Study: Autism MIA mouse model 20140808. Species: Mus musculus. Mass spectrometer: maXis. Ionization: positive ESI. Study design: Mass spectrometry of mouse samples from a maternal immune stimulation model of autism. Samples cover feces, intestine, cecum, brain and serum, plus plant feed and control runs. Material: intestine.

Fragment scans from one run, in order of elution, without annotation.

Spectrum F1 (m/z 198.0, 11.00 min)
47.8   2705
51.9   2142
61.7   2551
68.0   2092
96.9   2602
109.0   2092
113.0   2296
116.9   3366
118.9   2500
121.5   2296
134.9   5458
138.9   3877
139.0   2347
139.0   2245
142.7   2551
149.0   2500
149.4   2959
153.3   2193
157.0   9999
158.0   2856
158.0   5307
159.0   2705
163.5   2805
164.0   3010
169.2   2245
171.5   2500
174.5   3418
175.0   8007
176.4   2347
177.0   2500
180.0   3164
182.9   3010
185.0   4235
191.9   2296
198.0   2754
198.1   2705

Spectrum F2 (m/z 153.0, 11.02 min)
70.0   1141
78.1   1103
83.4   875
83.6   532
88.3   1255
93.4   1559
94.3   1825
98.0   2091
99.5   228
110.3   1711
111.0   2091
114.0   1597
116.9   3347
117.0   2167
119.0   2546
125.0   1863
127.0   1559
128.0   1597
131.0   570
132.0   2319
133.0   1483
134.0   1940
134.9   9999
136.9   3156
139.0   570
143.0   1634
147.0   798
152.9   1445
153.0   1330

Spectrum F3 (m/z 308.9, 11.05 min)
59.3   5502
105.8   3669
111.1   4770
139.0   5043
143.1   4953
151.0   4953
172.0   3762
188.0   3669
203.1   5043
206.9   4770
212.9   7524
213.1   4677
213.9   4404
215.9   4677
218.0   3945
219.6   5961
220.0   3852
231.9   4404
242.9   3579
250.9   4494
252.9   3945
258.1   3669
260.9   9999
261.0   5781
261.4   4311
262.9   4863
269.9   6420
271.6   5502
278.9   5322
283.5   3852
286.9   4494
292.9   3669
294.9   4770
299.9   5322
305.9   4311
306.9   4494

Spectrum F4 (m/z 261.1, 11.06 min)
102.1   3916
116.5   4499
119.5   3916
120.1   5580
124.8   4917
125.7   3999
134.0   5331
143.0   4333
148.1   3667
172.0   4416
174.0   4751
174.9   4499
176.9   3916
184.0   4499
188.1   4834
194.9   7250
198.9   5414
207.9   3999
212.9   4250
213.9   4333
216.9   6664
218.9   3750
221.9   4582
226.9   3667
233.9   5082
234.9   5248
239.9   3833
240.0   4917
241.0   4250
243.1   4582
244.2   3833
244.9   9999
254.0   3750
258.9   4416
260.9   4084
261.1   4582

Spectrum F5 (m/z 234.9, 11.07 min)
68.1   1644
118.0   1644
140.8   1781
143.0   1781
153.0   1678
153.4   1849
168.9   2157
169.0   2329
169.0   1747
170.9   1781
172.9   1644
174.9   2329
175.0   2329
182.0   1883
184.9   2226
185.9   1712
186.0   2157
187.0   1644
188.0   2157
188.9   1883
192.9   1610
198.0   2226
198.9   4348
200.9   1610
200.9   2054
207.0   2088
211.9   1781
214.4   1644
214.9   1678
216.9   9521
218.0   1712
218.9   2636
221.9   1747
223.0   1747
231.9   1986
235.0   9999

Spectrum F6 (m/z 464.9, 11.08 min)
95.7   7655
271.9   8124
310.2   7655
332.9   5156
339.2   6249
339.2   7031
348.4   8280
348.9   6093
354.9   7968
357.2   6249
358.8   5624
366.9   6093
375.0   7187
377.3   9999
383.3   7812
385.8   8437
388.9   6093
389.9   8593
391.8   4062
398.8   4531
401.2   7499
404.9   6562
410.8   6093
414.9   6406
416.8   6093
418.9   5781
419.9   3750
425.8   6093
426.4   5937
429.8   4843
430.8   3750
431.8   5156
444.8   4531
462.2   4843
462.9   4375
464.9   5156

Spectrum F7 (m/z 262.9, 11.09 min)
95.7   2634
113.3   2683
121.0   2536
126.1   2146
135.0   2536
143.1   2195
148.0   2048
148.1   4145
151.3   2585
161.1   2634
172.1   2341
174.0   2976
177.9   2341
177.9   2585
182.1   2048
182.9   2292
190.1   2097
198.9   3366
199.0   2195
199.9   2634
201.1   2243
216.9   2292
226.9   2927
228.1   2488
229.9   2683
231.9   2634
235.0   7367
235.0   2390
243.4   2488
244.9   9999
245.1   2243
246.1   3464
246.9   2097
257.4   2146
260.9   2048
262.9   3513

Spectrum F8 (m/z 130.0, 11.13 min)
78.8   7177
89.5   5126
91.1   3974
97.5   6284
100.1   4487
116.9   9999
118.0   5771
119.0   1666
119.6   1794
120.9   5771
130.2   5639

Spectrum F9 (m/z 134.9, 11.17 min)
75.6   3885
89.0   3658
93.4   3314
94.5   2858
95.2   2858
95.5   1772
98.0   6171
107.0   9661
107.5   2629
113.0   3143
115.0   2800
116.0   9999
116.1   1543
116.3   914
116.5   2973
116.6   1257
116.8   2230
116.9   5258
117.0   2571
117.3   1143
118.9   2629
119.0   2973
119.0   1600
120.9   2914
121.1   1829
124.0   2344
125.0   8287
125.1   1886
125.5   2914
126.0   1657
134.9   7143
135.0   1543
135.3   1886

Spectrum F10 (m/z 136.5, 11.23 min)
71.0   2578
73.3   4296
83.5   2968
88.9   2968
91.5   469
93.1   3984
107.0   4218
107.5   4140
108.0   4062
116.0   8280
116.5   2890
116.9   2578
117.0   3047
117.0   2109
117.4   469
119.0   3125
123.0   4765
125.0   7968
125.1   1250
125.5   4765
126.0   3125
126.0   9296
126.9   937
129.0   4296
130.7   3984
134.0   9452
134.9   9999
135.0   3281

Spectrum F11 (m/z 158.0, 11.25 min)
52.1   2007
62.8   2182
84.6   1795
89.0   4331
98.0   1655
107.0   1831
107.0   3239
107.5   1971
114.0   1302
116.0   9999
116.9   1549
117.0   3310
117.5   1971
118.0   1549
125.0   5912
125.5   1338
134.0   9682
134.9   2746
135.0   1760
135.0   2042
136.0   1866
136.0   1795
138.5   1444
138.9   1691
139.0   1866
143.0   1549
143.0   1760
143.1   1691
143.5   1478
144.0   2780
147.0   2253
148.0   1760
149.0   1549
153.0   1478
156.5   1971
158.0   1549

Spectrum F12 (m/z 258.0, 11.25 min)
134.0   5043
135.0   5478
148.5   3999
162.0   3652
173.0   3825
182.0   4348
192.0   5912
194.7   5131
195.1   4433
196.9   3913
198.9   4174
199.4   4870
200.9   7738
201.1   4956
201.1   3652
205.4   4348
206.9   5912
216.9   4087
218.1   4260
219.9   4609
221.6   5043
225.0   4174
229.9   4348
230.9   3825
231.4   4087
235.0   9999
236.0   4956
237.0   3740
237.1   4609
237.9   6694
238.5   4782
238.9   5825
239.0   4348
244.0   3564
246.9   3652
258.0   4260

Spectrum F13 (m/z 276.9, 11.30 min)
79.2   4736
92.2   4560
102.0   3772
120.0   3772
120.1   6664
129.1   3947
133.1   3947
134.0   4472
148.1   3859
161.1   5439
162.9   9032
168.9   4123
171.1   4560
180.9   8769
194.6   5790
194.9   4299
199.0   9999
200.9   4035
210.9   3859
213.9   5615
214.6   4736
216.9   4472
218.0   3947
223.0   4560
226.9   3859
230.9   6752
232.9   4211
234.9   9032
237.1   4560
240.0   4035
242.9   3859
247.9   4560
253.0   4384
260.9   4211
263.1   7455
268.6   4035

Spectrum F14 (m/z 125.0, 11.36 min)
68.8   3300
70.5   3899
85.9   4299
87.9   3100
98.0   4299
107.0   3899
110.9   5000
116.0   5497
116.9   2800
117.0   4699
117.9   4799
123.1   4799
125.0   9999

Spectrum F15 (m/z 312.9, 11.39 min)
95.2   3547
140.0   3872
146.6   4516
170.7   3466
173.9   3386
197.0   3872
198.0   3547
204.0   4113
210.9   3305
212.0   3628
213.1   3708
223.9   3952
237.9   4033
241.7   4274
242.9   3628
243.9   3547
254.4   3952
258.9   4033
261.4   3708
263.9   4597
269.9   4597
276.9   9110
278.9   4838
282.4   3952
282.9   4436
291.9   4033
292.0   3791
294.9   9999
295.9   3386
296.9   5322
297.9   4194
298.9   5805
299.9   3708
301.9   4677
302.9   3466
312.9   7983

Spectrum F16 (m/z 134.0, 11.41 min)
69.5   1704
89.0   3635
91.5   1164
98.0   1562
107.0   1988
108.0   1648
113.0   767
114.5   1136
115.0   1363
116.0   4375
116.5   1221
116.9   1620
117.0   1250
119.1   1023
120.9   568
123.0   597
125.0   6078
131.0   1335
134.0   9999
134.0   369
134.3   454

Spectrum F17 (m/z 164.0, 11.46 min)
46.5   2123
57.2   1781
60.8   1644
91.2   1472
94.2   2500
98.0   3012
98.7   1644
99.0   1506
107.0   4177
107.5   1712
110.0   2123
112.0   1644
116.0   3425
116.0   2020
116.5   1678
116.9   1576
117.0   4419
122.0   1747
124.0   1610
125.0   9999
125.5   1644
126.0   1815
127.9   1712
134.0   9145
134.9   1781
135.0   1712
136.9   1952
138.0   2020
140.8   1883
143.0   7533
143.5   1576
145.5   1506
146.4   2295
155.0   1781
164.0   5273
164.0   1781

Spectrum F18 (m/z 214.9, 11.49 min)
89.0   2541
89.5   2927
99.0   3535
116.0   2927
117.0   2597
118.5   2486
126.0   2320
126.5   2707
127.0   2761
134.0   3591
134.5   8617
135.0   9999
135.5   2486
140.9   2707
143.0   5746
145.0   2873
148.5   2707
157.0   4199
163.4   2927
169.0   2375
174.0   2430
174.5   2430
175.0   2651
175.0   2873
182.0   3259
184.5   2817
193.0   3259
194.5   2486
195.0   3811
196.6   3369
197.9   3039
198.5   2486
201.5   2430
201.6   2430
202.6   2541
214.9   3205

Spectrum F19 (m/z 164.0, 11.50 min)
90.9   1839
98.0   2031
100.9   1265
107.0   1723
107.5   2375
109.0   1494
112.0   1839
115.5   1494
115.7   920
116.0   5019
116.0   2605
116.1   843
116.9   1532
120.0   1149
120.9   1571
125.0   5707
126.0   2221
127.0   2031
134.0   9999
134.5   2683
135.0   2834
135.1   920
137.4   1494
143.0   3447
143.0   958
143.3   881
143.5   1800
147.5   1417
148.0   1456
150.0   1226
151.0   2069
151.1   1111
152.0   2184
152.9   1763
153.0   1149
155.0   2221

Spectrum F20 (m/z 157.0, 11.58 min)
61.6   1545
87.7   1254
96.0   1224
98.0   1575
98.5   1457
100.0   1457
107.0   1632
107.0   1778
107.5   2070
114.1   1283
115.0   1312
116.0   4401
117.0   3935
118.0   1254
119.7   1749
120.9   1516
122.9   1224
124.8   1661
125.0   8017
125.5   1894
126.0   1575
126.0   2157
132.0   1195
134.0   9999
134.5   2973
135.0   1604
135.5   1312
136.0   1371
138.9   1575
143.0   9066
143.5   1749
144.0   1545
145.5   3293
146.5   1632
153.0   1312
157.0   1312

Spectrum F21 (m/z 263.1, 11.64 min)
45.9   2829
127.0   3774
129.1   3332
130.1   3271
134.3   4150
144.7   3271
159.1   3020
196.4   2893
196.9   3081
198.9   3208
200.9   2578
205.5   3396
207.0   2829
212.9   3081
214.1   2829
216.9   4904
217.0   2829
217.4   3396
218.9   2893
220.0   2578
224.1   3523
226.9   2766
228.9   2829
231.5   3396
231.9   4025
237.9   2829
238.9   4340
239.4   2514
240.9   2578
241.9   2514
244.9   9999
246.9   3081
260.9   2829
261.1   2514
263.0   5786
263.2   3144

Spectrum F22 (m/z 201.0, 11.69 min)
58.3   3984
61.9   3820
92.4   4553
113.3   3820
121.0   3576
123.2   4228
126.7   4228
135.0   4472
139.0   8212
140.0   4472
150.0   3659
151.0   6342
152.0   4145
162.0   4472
162.9   3984
164.0   4309
166.9   4472
167.0   6908
171.0   3659
171.0   3984
173.9   4797
176.0   6342
176.9   4797
177.9   3659
179.0   3820
180.1   4797
182.0   3820
183.0   4145
184.2   4228
184.6   4877
185.0   9999
186.1   4633
187.5   3740
188.6   4389
201.0   3740
201.0   4309

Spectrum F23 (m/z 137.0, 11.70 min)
89.3   810
98.0   3352
99.0   2433
106.6   2162
107.0   2378
108.0   2595
111.0   2217
116.0   3459
116.9   2108
125.0   3459
125.1   649
125.9   865
126.0   3242
127.0   2863
128.5   2270
134.0   9999
134.4   2378
134.6   2324
134.9   3999
135.0   2108
135.0   702
135.2   1999
135.2   1351
135.5   2810

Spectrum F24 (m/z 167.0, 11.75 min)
107.0   3025
107.5   4453
108.5   4118
111.5   2353
116.0   5629
116.9   3613
120.1   4284
122.9   3276
125.0   4873
126.0   6723
129.0   4118
134.0   3696
134.5   4873
135.0   9999
136.0   3696
136.9   2942
137.5   3696
138.0   4958
139.0   4033
142.0   4873
144.0   3110
147.0   4370
148.0   5126
153.5   3781
154.1   3864
154.3   504
157.7   924
159.0   3696
167.1   4033

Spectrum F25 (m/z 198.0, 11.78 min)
67.7   4931
93.4   2291
94.0   2917
112.1   3193
116.9   3056
120.1   2291
121.0   5136
129.1   3125
131.0   2153
134.9   4514
139.0   8612
139.0   3056
140.5   3125
141.2   2500
142.9   2291
149.0   6806
153.1   2361
157.0   8681
159.0   6113
159.0   2778
163.9   2846
171.0   2986
172.9   2291
174.5   2986
175.0   9999
176.0   3056
177.0   2639
181.0   3264
183.0   2291
185.0   3056
186.5   3193
191.9   2291
193.0   3193
194.3   2568
195.9   2778
196.1   2986

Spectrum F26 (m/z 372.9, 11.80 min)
97.0   1398
118.4   3012
123.0   1747
125.8   2839
158.9   1484
162.5   1442
181.0   1659
186.5   1659
193.0   2052
194.9   1965
204.4   1398
239.0   2575
247.6   2226
290.9   2096
312.6   2663
318.9   1791
319.9   3405
327.9   2445
335.1   1442
336.9   4323
337.9   1921
338.9   1484
341.3   1659
341.5   1528
343.1   1528
347.9   2270
348.9   1484
353.9   1572
354.9   9999
354.9   2226
355.1   2052
355.9   3449
356.9   1703
361.9   1572
366.9   2445
372.9   5766

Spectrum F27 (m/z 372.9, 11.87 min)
134.9   2363
156.1   2968
181.0   2546
199.1   2303
213.0   3091
232.0   2303
258.9   2485
270.4   2849
295.9   2666
296.9   3029
301.7   2968
305.9   2485
312.4   2666
318.9   4970
318.9   2910
320.9   3091
320.9   2788
325.9   2303
327.1   3213
329.9   2485
330.9   2605
336.9   4665
337.9   4545
347.9   5756
354.6   3152
354.9   9999
355.9   4423
356.9   2242
356.9   2666
358.7   3393
359.9   3213
362.8   3393
369.5   3454
372.7   2910
372.9   4970
373.3   2727

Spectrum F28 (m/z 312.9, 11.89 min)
59.0   2566
82.9   2303
111.0   2356
169.0   3454
170.9   2408
172.0   2932
177.0   2461
214.1   2566
216.0   2566
216.9   2461
232.9   2461
234.4   2566
238.6   2408
241.9   2932
245.9   2617
261.4   3088
262.1   2303
263.9   2878
269.9   2566
272.4   2827
276.9   9999
277.6   2878
277.9   6020
279.9   2566
281.9   2566
283.3   3403
283.9   2983
288.9   2617
291.9   2356
293.8   2461
294.2   2303
294.9   8168
295.9   3613
299.9   3298
308.9   2776
309.9   3142

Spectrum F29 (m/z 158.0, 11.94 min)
61.0   952
74.4   844
74.4   931
88.9   1061
89.4   909
90.6   1061
92.3   931
98.0   2597
99.0   1255
107.0   1277
107.0   2834
107.5   1039
108.0   1039
110.0   1017
112.5   974
116.0   2121
124.0   1125
125.0   4609
125.0   1017
133.0   1341
134.0   9999
134.5   2208
135.0   2337
136.0   1299
142.0   823
143.0   5131
143.5   931
144.0   1277
145.0   1212
145.5   1233
146.5   1428
147.0   1623
147.6   866
153.0   1169
153.0   995
153.9   801

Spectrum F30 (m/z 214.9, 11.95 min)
72.8   4482
89.5   4482
98.0   4138
98.5   4567
107.0   4138
108.0   4826
113.0   4655
123.0   4826
125.0   4741
125.5   5258
126.0   7587
126.0   8705
134.0   9999
134.5   4397
135.0   5947
136.0   4741
136.9   4311
143.5   4397
153.1   4052
157.0   4052
164.5   4655
165.0   3964
172.1   4397
173.9   5346
174.0   5170
175.0   4223
185.4   4741
192.5   4914
193.0   4567
193.0   3964
193.8   4741
194.0   4567
194.9   7328
201.6   4826
209.0   4311
213.0   3964

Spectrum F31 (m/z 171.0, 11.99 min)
51.7   2326
63.7   2129
80.9   2129
85.0   1782
91.0   2425
98.0   2228
107.0   2278
110.6   1832
115.0   2624
116.0   2573
116.9   1485
118.9   1881
125.0   9008
125.1   2376
125.5   1782
126.0   1485
129.5   2178
129.6   2079
130.0   2178
132.0   2326
134.0   4951
134.9   9999
135.9   2030
136.5   3366
137.0   2326
141.0   2871
143.0   2425
148.0   2079
153.0   6684
154.9   1931
157.0   1732
162.0   2920
164.0   1980
165.0   2920
170.8   2178
171.0   1782

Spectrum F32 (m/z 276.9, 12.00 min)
45.2   2842
49.4   2556
75.1   6078
89.9   3125
90.5   3010
121.5   2954
134.9   5395
135.1   2898
135.9   2614
181.0   2614
181.0   3635
185.9   2954
194.9   2898
199.0   9999
200.9   4829
207.0   2556
212.9   3296
216.9   2727
217.0   3352
220.0   3579
221.9   2783
224.9   3523
225.9   3239
230.6   2556
233.9   5624
235.0   4318
236.0   2556
237.1   3523
240.1   2783
243.9   5795
245.4   3296
246.0   3125
253.0   4829
259.0   2614
267.0   2614
274.9   3125

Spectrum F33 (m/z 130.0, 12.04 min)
57.7   5527
59.0   2353
63.9   6118
97.3   5410
97.5   6235
99.5   1529
106.5   6469
109.0   4824
114.0   6235
115.1   5766
116.9   9999

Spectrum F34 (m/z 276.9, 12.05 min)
66.2   3984
112.1   3759
120.1   3759
128.3   3232
134.9   7743
135.0   3232
145.6   3459
150.5   5112
162.9   7441
181.0   3532
181.9   5414
193.7   3232
198.0   4511
198.9   6391
199.0   4887
201.0   4211
212.9   4887
216.9   5112
217.0   3156
217.4   3684
225.0   3684
225.1   3156
228.9   3083
229.1   4963
230.9   3232
235.0   9999
238.4   3308
240.0   4436
241.9   3759
243.9   3532
243.9   3532
244.4   4060
249.4   3908
250.4   3083
253.0   3835
258.9   3232

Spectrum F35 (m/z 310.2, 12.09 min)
99.0   2361
146.1   2593
164.1   2593
169.9   2500
174.9   2778
185.9   2361
188.1   2130
208.5   2314
213.1   2500
215.9   2268
218.0   2407
219.1   2453
220.0   2221
232.0   2130
234.4   2407
242.9   2268
245.9   2221
246.9   2176
247.5   2546
258.9   3286
261.4   2268
269.9   2778
273.0   2268
276.9   9999
277.1   2871
278.4   2361
278.5   2964
279.5   2268
291.0   3564
291.9   2639
292.0   2176
292.1   2221
294.9   4260
295.9   2268
299.4   2268
299.6   2221

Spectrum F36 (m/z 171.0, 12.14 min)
67.1   3188
81.1   3479
89.6   3332
90.1   4057
93.0   3115
98.0   7533
107.6   2610
110.0   3044
111.0   3115
113.9   5000
116.0   2536
116.9   5654
125.0   9999
125.1   4274
126.0   2827
128.0   3188
132.0   2898
134.0   7968
134.9   7753
135.9   5000
136.9   5722
137.5   3549
142.9   4057
143.0   5219
143.5   3696
144.0   3332
145.5   3549
146.0   4709
152.1   2610
153.0   3044
153.0   3332
154.0   4565
157.0   2680
164.0   2898
164.5   3479
171.0   6088

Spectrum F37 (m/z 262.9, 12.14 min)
57.4   2084
104.0   2407
118.6   1712
118.8   2824
125.0   1991
144.0   2130
144.4   1944
150.0   1944
155.0   2130
176.6   1852
186.9   2500
187.0   1712
198.9   2037
199.9   2037
200.5   1759
202.0   2593
205.9   2314
207.1   1805
216.9   2130
218.9   2176
224.4   2593
225.5   1805
229.8   1852
234.0   2084
235.0   9999
239.9   2546
242.9   1944
244.9   7543
245.0   2037
245.9   2221
252.6   2500
253.0   1852
255.4   1944
261.0   1944
261.1   2500
262.9   4167

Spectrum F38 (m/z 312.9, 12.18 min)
84.9   4834
97.9   5000
112.0   3916
149.8   4167
166.4   4917
191.1   3833
203.9   3999
210.9   3415
215.9   3750
216.9   5000
233.0   3415
236.9   3667
249.4   4582
249.5   3415
254.1   3415
258.9   3916
263.4   4250
268.4   4751
269.9   3833
276.9   6249
277.9   4084
280.4   4751
286.9   4084
287.9   5497
290.0   4167
291.9   4416
292.0   3584
292.9   3584
294.9   8080
295.9   9999
296.9   3501
299.9   4333
304.9   4167
306.9   4834
307.4   4250
312.9   6083

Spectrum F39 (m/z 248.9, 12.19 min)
46.6   4582
66.6   3166
109.6   3501
149.9   3667
150.1   7416
157.0   3501
160.6   3249
164.0   9999
165.9   5331
171.0   3415
171.9   4917
175.0   3332
189.0   3667
194.9   3332
198.9   3584
199.0   3000
200.4   3833
200.9   3415
208.9   4333
209.9   4499
212.9   4416
215.5   3083
217.9   3083
218.9   3584
230.9   5331
231.0   4084
231.9   3833
232.1   4167
232.9   8251
235.9   3083
238.0   5082
239.9   4751
240.1   3501
247.1   4834
247.1   3332
248.9   4084

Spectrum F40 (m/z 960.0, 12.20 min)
133.1   2385
611.4   1972
621.3   1560
656.7   1560
736.9   504
768.1   780
787.8   2064
797.1   2247
800.8   1284
811.7   2018
815.7   1147
818.6   2339
846.7   1147
853.9   1376
858.4   275
871.2   1330
880.7   1835
882.3   1697
883.6   459
890.4   1743
948.3   504
948.4   1193
958.0   1193
960.0   9999
960.2   917
